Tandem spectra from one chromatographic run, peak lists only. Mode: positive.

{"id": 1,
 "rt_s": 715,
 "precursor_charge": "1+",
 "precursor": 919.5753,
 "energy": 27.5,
 "mz_values": [86.097, 91.948, 91.954, 146.982, 216.190, 401.290, 629.551, 651.535, 672.120, 775.523, 834.594],
 "intensity_values": [44, 34, 57, 81, 13, 13, 22, 100, 13, 32, 32]}

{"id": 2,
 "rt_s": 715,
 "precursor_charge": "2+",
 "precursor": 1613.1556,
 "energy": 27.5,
 "mz_values": [246.468, 280.542, 289.524, 317.678, 319.617, 360.848, 382.961, 385.622, 556.237, 651.537, 652.539, 653.555, 745.120, 775.527, 776.527, 834.599, 835.609, 836.618, 1312.189, 1778.395, 1950.500, 1951.816],
 "intensity_values": [26, 25, 27, 25, 26, 25, 24, 27, 29, 81, 100, 33, 35, 43, 46, 100, 79, 77, 38, 40, 42, 40]}

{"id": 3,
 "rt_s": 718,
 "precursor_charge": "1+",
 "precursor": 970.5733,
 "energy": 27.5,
 "mz_values": [86.096, 88.959, 91.949, 146.982, 173.820, 176.931, 238.223, 246.065, 247.270, 292.682, 299.945, 332.867, 457.987, 629.553, 651.440, 651.534, 775.520, 820.513, 834.594],
 "intensity_values": [37, 8, 56, 70, 9, 8, 7, 8, 11, 9, 9, 9, 8, 17, 9, 100, 23, 17, 23]}

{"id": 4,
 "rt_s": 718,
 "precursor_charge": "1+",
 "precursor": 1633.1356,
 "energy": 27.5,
 "mz_values": [120.262, 125.286, 131.315, 146.982, 164.949, 173.149, 184.074, 194.881, 254.136, 322.067, 325.049, 357.608, 420.209, 431.015, 503.280, 629.545, 651.533, 652.537, 715.931, 775.525, 834.602],
 "intensity_values": [10, 10, 11, 70, 11, 14, 97, 13, 14, 19, 18, 16, 18, 19, 16, 19, 100, 49, 21, 30, 29]}

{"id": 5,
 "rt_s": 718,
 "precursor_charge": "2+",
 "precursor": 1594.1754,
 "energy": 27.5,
 "mz_values": [283.974, 298.195, 325.643, 354.999, 465.067, 531.544, 596.133, 625.525, 651.538, 683.501, 728.264, 749.516, 782.576, 834.603, 1062.240, 1559.628, 2761.690],
 "intensity_values": [40, 41, 41, 45, 49, 47, 50, 81, 100, 54, 59, 83, 67, 86, 66, 69, 80]}

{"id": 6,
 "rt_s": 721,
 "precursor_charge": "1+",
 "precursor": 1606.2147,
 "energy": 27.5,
 "mz_values": [121.882, 123.799, 140.701, 146.982, 174.414, 183.798, 184.074, 186.772, 234.971, 239.556, 283.004, 768.583, 931.829, 940.555, 993.977],
 "intensity_values": [10, 11, 10, 28, 13, 13, 100, 13, 13, 16, 14, 21, 18, 21, 22]}

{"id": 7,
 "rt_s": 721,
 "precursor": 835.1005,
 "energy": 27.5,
 "mz_values": [71.086, 81.070, 85.102, 86.097, 91.949, 95.086, 146.982, 184.074, 491.252, 629.552, 630.557, 651.534, 652.536, 775.527, 776.527],
 "intensity_values": [3, 2, 3, 39, 4, 2, 100, 25, 3, 14, 3, 53, 13, 10, 2]}

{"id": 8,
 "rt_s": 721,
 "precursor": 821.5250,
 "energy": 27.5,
 "mz_values": [86.097, 184.074, 185.078],
 "intensity_values": [5, 100, 12]}

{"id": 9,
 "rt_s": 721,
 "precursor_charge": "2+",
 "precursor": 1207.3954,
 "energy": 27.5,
 "mz_values": [220.037, 278.140, 347.598, 620.997, 645.783, 651.533, 775.527, 821.418, 953.680, 1310.510, 1693.800],
 "intensity_values": [30, 34, 36, 45, 41, 100, 52, 46, 45, 44, 46]}

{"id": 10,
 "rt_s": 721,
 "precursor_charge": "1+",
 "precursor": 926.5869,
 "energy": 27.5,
 "mz_values": [86.096, 86.932, 91.950, 146.982, 153.927, 522.868, 675.532, 799.519, 858.571],
 "intensity_values": [32, 18, 72, 55, 15, 20, 100, 32, 23]}

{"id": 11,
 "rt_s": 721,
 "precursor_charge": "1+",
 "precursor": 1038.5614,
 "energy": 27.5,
 "mz_values": [86.096, 91.949, 91.955, 146.982, 200.949, 360.965, 629.546, 651.531, 775.521, 806.311, 834.593, 836.552, 887.267, 1018.143],
 "intensity_values": [31, 60, 32, 77, 19, 20, 31, 100, 65, 24, 65, 20, 23, 24]}

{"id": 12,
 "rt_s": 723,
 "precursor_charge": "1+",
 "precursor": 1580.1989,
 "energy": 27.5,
 "mz_values": [146.982, 153.178, 173.615, 183.168, 184.073, 201.794, 232.272, 235.817, 241.823, 249.427, 262.949, 332.911, 365.971, 563.542, 585.527, 651.530, 709.517, 768.594, 775.532, 834.604, 1517.617],
 "intensity_values": [39, 10, 13, 15, 21, 12, 11, 12, 14, 14, 13, 16, 16, 43, 23, 100, 76, 37, 36, 37, 24]}

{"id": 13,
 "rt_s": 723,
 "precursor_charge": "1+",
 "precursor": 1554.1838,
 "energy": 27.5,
 "mz_values": [118.428, 146.982, 153.200, 186.353, 192.809, 197.614, 274.121, 651.537, 683.489, 684.514, 709.519, 900.127, 1351.657],
 "intensity_values": [18, 100, 20, 26, 29, 25, 33, 46, 53, 45, 53, 44, 49]}

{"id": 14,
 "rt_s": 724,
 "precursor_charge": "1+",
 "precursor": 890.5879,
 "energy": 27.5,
 "mz_values": [86.097, 91.950, 146.982, 147.830, 308.857, 617.552, 625.515, 639.531, 763.528],
 "intensity_values": [35, 100, 93, 13, 12, 17, 15, 64, 24]}

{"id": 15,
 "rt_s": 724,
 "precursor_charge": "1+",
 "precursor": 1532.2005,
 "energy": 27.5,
 "mz_values": [111.495, 184.074, 227.063, 233.778, 249.533, 365.949, 505.080, 797.669, 1323.938],
 "intensity_values": [5, 100, 6, 6, 6, 7, 7, 7, 7]}

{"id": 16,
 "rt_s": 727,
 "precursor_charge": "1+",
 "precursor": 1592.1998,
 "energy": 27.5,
 "mz_values": [146.981, 169.537, 181.545, 205.723, 213.430, 263.375, 266.148, 287.084, 295.268, 563.549, 663.548, 709.517, 739.850, 842.560, 1497.243],
 "intensity_values": [40, 47, 39, 44, 55, 50, 44, 55, 55, 65, 100, 98, 66, 67, 79]}

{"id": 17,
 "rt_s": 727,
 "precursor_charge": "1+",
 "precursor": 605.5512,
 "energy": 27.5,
 "mz_values": [83.086, 91.949, 94.984, 116.877, 135.892, 181.992, 182.128, 274.802, 532.862, 605.545],
 "intensity_values": [62, 100, 38, 34, 41, 47, 41, 44, 40, 51]}

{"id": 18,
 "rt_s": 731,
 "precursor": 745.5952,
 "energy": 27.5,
 "mz_values": [86.097, 91.953, 129.932, 169.818, 184.074, 185.078, 259.832, 423.778, 530.216, 556.262, 636.164],
 "intensity_values": [3, 3, 2, 3, 100, 8, 3, 3, 3, 3, 3]}

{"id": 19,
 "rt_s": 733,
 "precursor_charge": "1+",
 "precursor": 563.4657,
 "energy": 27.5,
 "mz_values": [85.997, 91.952, 115.152, 126.913, 246.027, 430.685, 442.368, 563.466],
 "intensity_values": [19, 100, 21, 19, 24, 24, 22, 90]}

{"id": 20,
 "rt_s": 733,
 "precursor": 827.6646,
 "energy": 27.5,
 "mz_values": [86.097, 91.950, 184.074, 185.078, 186.078, 187.082],
 "intensity_values": [4, 5, 100, 19, 12, 2]}

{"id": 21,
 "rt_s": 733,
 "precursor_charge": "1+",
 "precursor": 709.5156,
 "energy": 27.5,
 "mz_values": [62.025, 83.085, 89.919, 91.952, 143.928, 214.205, 290.177, 408.732, 576.819],
 "intensity_values": [25, 33, 24, 100, 27, 34, 32, 33, 44]}

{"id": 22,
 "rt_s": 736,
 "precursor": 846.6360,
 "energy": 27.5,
 "mz_values": [71.086, 83.085, 86.097, 91.951, 95.086, 146.982, 184.074, 355.321, 392.704, 466.447, 483.280, 489.239, 641.554, 663.534, 787.530],
 "intensity_values": [2, 2, 40, 9, 3, 91, 49, 8, 2, 2, 3, 5, 10, 100, 13]}

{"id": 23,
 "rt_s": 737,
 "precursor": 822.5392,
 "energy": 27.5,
 "mz_values": [86.097, 146.982, 167.980, 184.074, 639.535, 822.539],
 "intensity_values": [6, 8, 5, 100, 4, 13]}

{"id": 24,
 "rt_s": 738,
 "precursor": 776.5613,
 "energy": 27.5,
 "mz_values": [63.056, 66.099, 91.948, 91.953, 127.855, 146.982, 184.074, 185.077, 186.078, 294.317, 385.274, 392.291, 427.772],
 "intensity_values": [6, 8, 8, 33, 8, 13, 100, 26, 9, 9, 24, 10, 9]}

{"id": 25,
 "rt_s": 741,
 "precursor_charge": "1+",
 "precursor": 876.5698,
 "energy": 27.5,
 "mz_values": [75.097, 86.097, 91.949, 146.982, 164.956, 184.074, 450.774, 603.536, 606.845, 625.521, 732.405, 749.513, 808.583],
 "intensity_values": [14, 46, 44, 83, 12, 43, 13, 25, 16, 100, 15, 44, 24]}

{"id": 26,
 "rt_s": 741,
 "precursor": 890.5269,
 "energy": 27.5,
 "mz_values": [71.059, 86.097, 91.948, 91.954, 93.966, 99.900, 146.982, 167.980, 184.074, 230.808, 301.778, 315.833, 355.105, 466.715, 617.550, 639.534, 763.531, 771.692, 789.209, 822.536],
 "intensity_values": [6, 37, 8, 12, 4, 4, 98, 15, 41, 5, 6, 5, 4, 5, 16, 100, 38, 5, 5, 84]}

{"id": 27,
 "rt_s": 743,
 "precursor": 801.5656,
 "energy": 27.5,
 "mz_values": [86.097, 184.074, 185.077],
 "intensity_values": [4, 100, 12]}

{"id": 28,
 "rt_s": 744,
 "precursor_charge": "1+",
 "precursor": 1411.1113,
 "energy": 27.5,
 "mz_values": [146.983, 278.268, 379.970, 537.637, 563.538, 605.352, 709.516, 759.531, 768.578],
 "intensity_values": [62, 27, 29, 35, 59, 27, 100, 32, 39]}

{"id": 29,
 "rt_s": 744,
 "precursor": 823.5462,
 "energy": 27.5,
 "mz_values": [81.070, 86.097, 87.100, 91.953, 95.086, 146.982, 147.985, 184.074, 185.078, 618.556, 639.534, 640.538, 764.531],
 "intensity_values": [3, 27, 2, 2, 2, 81, 3, 100, 11, 14, 5, 38, 8]}

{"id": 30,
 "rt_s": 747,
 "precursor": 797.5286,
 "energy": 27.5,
 "mz_values": [86.097, 184.074, 185.077],
 "intensity_values": [4, 100, 12]}

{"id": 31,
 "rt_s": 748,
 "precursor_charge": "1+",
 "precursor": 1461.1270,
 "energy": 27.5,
 "mz_values": [244.866, 356.302, 391.894, 409.071, 635.534, 759.526, 886.896, 903.448, 1130.447],
 "intensity_values": [39, 32, 39, 35, 67, 100, 33, 55, 42]}

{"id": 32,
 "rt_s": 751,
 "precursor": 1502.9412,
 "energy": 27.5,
 "mz_values": [106.765, 126.056, 138.055, 144.066, 168.067, 175.423, 186.077, 187.080, 204.087, 205.091, 206.093, 264.269, 265.273, 290.087, 631.621, 782.462, 1073.242, 1172.547, 1429.244],
 "intensity_values": [6, 21, 20, 20, 7, 6, 59, 20, 100, 25, 7, 51, 37, 9, 11, 7, 7, 9, 10]}

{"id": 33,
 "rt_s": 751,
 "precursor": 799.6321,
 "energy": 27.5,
 "mz_values": [86.097, 91.949, 91.955, 184.074, 185.078, 186.078],
 "intensity_values": [4, 3, 2, 100, 23, 13]}

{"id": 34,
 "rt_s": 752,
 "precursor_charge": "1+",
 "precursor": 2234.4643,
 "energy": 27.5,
 "mz_values": [186.077, 204.087, 205.091, 223.890, 254.980, 261.412, 264.270, 272.371, 284.034, 290.088, 563.581, 630.626, 669.173, 862.221, 890.364, 969.413, 1197.802, 2117.733],
 "intensity_values": [59, 100, 13, 11, 10, 13, 82, 13, 10, 20, 13, 35, 15, 17, 12, 13, 20, 18]}

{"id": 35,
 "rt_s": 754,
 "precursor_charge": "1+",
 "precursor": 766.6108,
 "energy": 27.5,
 "mz_values": [86.097, 91.950, 184.074],
 "intensity_values": [3, 4, 100]}

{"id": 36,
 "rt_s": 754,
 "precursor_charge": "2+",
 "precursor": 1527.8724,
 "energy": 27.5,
 "mz_values": [223.690, 251.106, 264.271, 305.064, 305.719, 352.065, 434.127, 461.263, 508.856, 1197.804, 1198.801, 1306.783, 1508.860, 1509.871, 1527.865],
 "intensity_values": [6, 7, 8, 6, 9, 24, 7, 8, 8, 66, 100, 17, 16, 26, 42]}

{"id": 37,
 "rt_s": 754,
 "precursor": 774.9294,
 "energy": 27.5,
 "mz_values": [57.070, 67.055, 69.034, 69.070, 81.070, 85.101, 86.097, 91.952, 93.071, 97.065, 120.004, 120.967, 145.999, 164.009, 176.993, 184.074, 185.078, 186.078, 307.301, 352.063, 414.278, 446.430, 463.223, 633.525, 651.533, 731.503],
 "intensity_values": [2, 3, 2, 2, 3, 2, 3, 19, 2, 2, 3, 22, 4, 27, 2, 100, 8, 4, 7, 15, 3, 3, 8, 12, 3, 13]}

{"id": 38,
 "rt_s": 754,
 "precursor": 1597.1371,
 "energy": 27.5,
 "mz_values": [119.807, 132.331, 139.616, 146.982, 154.605, 184.074, 234.203, 272.606, 321.033, 633.433, 639.544, 640.541, 1103.024, 1198.813, 1199.806],
 "intensity_values": [18, 21, 23, 48, 19, 100, 30, 24, 28, 36, 62, 56, 42, 40, 75]}

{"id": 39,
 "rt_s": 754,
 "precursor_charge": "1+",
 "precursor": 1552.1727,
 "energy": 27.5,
 "mz_values": [122.818, 128.966, 147.664, 164.416, 173.813, 184.074, 224.111, 273.195, 343.394, 353.612, 361.892, 391.527, 437.198, 513.087, 533.396, 854.983, 986.731],
 "intensity_values": [5, 5, 5, 6, 7, 100, 7, 8, 7, 7, 7, 7, 8, 9, 8, 10, 9]}

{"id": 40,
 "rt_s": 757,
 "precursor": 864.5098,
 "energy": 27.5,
 "mz_values": [86.097, 91.948, 91.955, 167.980, 184.074, 185.077, 272.734, 464.204, 796.524],
 "intensity_values": [5, 9, 11, 4, 100, 6, 2, 2, 26]}

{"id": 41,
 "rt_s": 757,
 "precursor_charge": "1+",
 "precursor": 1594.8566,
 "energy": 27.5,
 "mz_values": [132.179, 173.083, 174.496, 176.909, 352.065, 356.193, 363.997, 577.205, 1197.805, 1299.825],
 "intensity_values": [22, 21, 22, 21, 30, 28, 27, 34, 100, 39]}

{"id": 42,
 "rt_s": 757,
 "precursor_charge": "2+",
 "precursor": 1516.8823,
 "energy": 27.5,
 "mz_values": [210.948, 215.085, 288.647, 540.825, 544.085, 1096.996, 1197.803, 1198.815, 1980.851, 2704.456],
 "intensity_values": [15, 16, 16, 17, 18, 20, 82, 100, 23, 24]}

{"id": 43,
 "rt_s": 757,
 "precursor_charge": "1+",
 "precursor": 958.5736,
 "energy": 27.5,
 "mz_values": [80.898, 91.949, 91.955, 101.862, 146.982, 310.241, 342.203, 583.350, 586.378, 617.546, 639.538, 680.986, 726.778, 822.541],
 "intensity_values": [30, 86, 42, 27, 80, 33, 43, 35, 35, 39, 100, 39, 32, 51]}

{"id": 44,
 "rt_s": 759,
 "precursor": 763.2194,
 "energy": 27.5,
 "mz_values": [86.097, 184.074, 185.077],
 "intensity_values": [3, 100, 6]}

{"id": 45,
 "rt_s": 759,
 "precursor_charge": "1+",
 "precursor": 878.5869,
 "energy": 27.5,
 "mz_values": [86.097, 91.954, 102.972, 146.982, 605.555, 627.534, 681.176, 749.797, 751.522, 768.288, 810.607],
 "intensity_values": [33, 31, 10, 100, 19, 80, 14, 12, 28, 13, 22]}

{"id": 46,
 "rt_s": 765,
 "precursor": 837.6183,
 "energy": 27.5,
 "mz_values": [69.054, 86.097, 91.950, 102.924, 146.983, 184.074, 185.076, 654.546, 696.112, 819.462],
 "intensity_values": [5, 8, 36, 6, 23, 100, 13, 14, 6, 7]}

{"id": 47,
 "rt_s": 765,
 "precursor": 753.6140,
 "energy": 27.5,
 "mz_values": [91.948, 91.954, 104.051, 105.070, 106.062, 141.082, 141.964, 184.074, 361.274, 362.279, 392.290, 393.295, 508.395],
 "intensity_values": [10, 10, 5, 5, 5, 4, 4, 100, 13, 6, 5, 6, 5]}

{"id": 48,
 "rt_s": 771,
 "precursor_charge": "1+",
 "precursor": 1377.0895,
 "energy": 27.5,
 "mz_values": [99.021, 146.982, 173.946, 261.270, 338.661, 454.970, 478.326, 579.537, 601.518, 675.755, 725.414, 725.514, 784.586, 1105.359],
 "intensity_values": [3, 100, 4, 4, 5, 4, 4, 35, 74, 4, 4, 46, 42, 4]}

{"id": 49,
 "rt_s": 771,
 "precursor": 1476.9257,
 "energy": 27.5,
 "mz_values": [126.056, 133.092, 144.066, 169.052, 186.077, 204.088, 264.269, 265.274, 290.088, 428.948, 1401.446],
 "intensity_values": [31, 24, 29, 21, 44, 100, 56, 34, 26, 26, 28]}

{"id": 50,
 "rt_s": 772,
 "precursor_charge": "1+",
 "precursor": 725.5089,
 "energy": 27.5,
 "mz_values": [61.073, 64.997, 79.111, 91.950, 115.104, 146.982, 190.004, 207.209, 579.533],
 "intensity_values": [8, 9, 9, 43, 9, 100, 12, 14, 26]}

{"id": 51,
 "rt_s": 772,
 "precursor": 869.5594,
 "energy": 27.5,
 "mz_values": [91.949, 91.955, 146.983, 181.889, 186.975, 190.014, 218.143, 241.266, 459.483, 601.519, 628.538, 675.479, 725.511],
 "intensity_values": [35, 21, 100, 16, 13, 15, 16, 13, 16, 36, 35, 19, 27]}

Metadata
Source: Mus musculus
Acquired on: Thermo Q Exactive Orbitrap
Run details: medium: control diet; treatment: dimethyl fumarate; material: blood plasma; diet: ctrl; chromatography: Reversed phase; Thermo Acclaim C30 (150 x 2.1mm,3um); sample source: Plasma
Title: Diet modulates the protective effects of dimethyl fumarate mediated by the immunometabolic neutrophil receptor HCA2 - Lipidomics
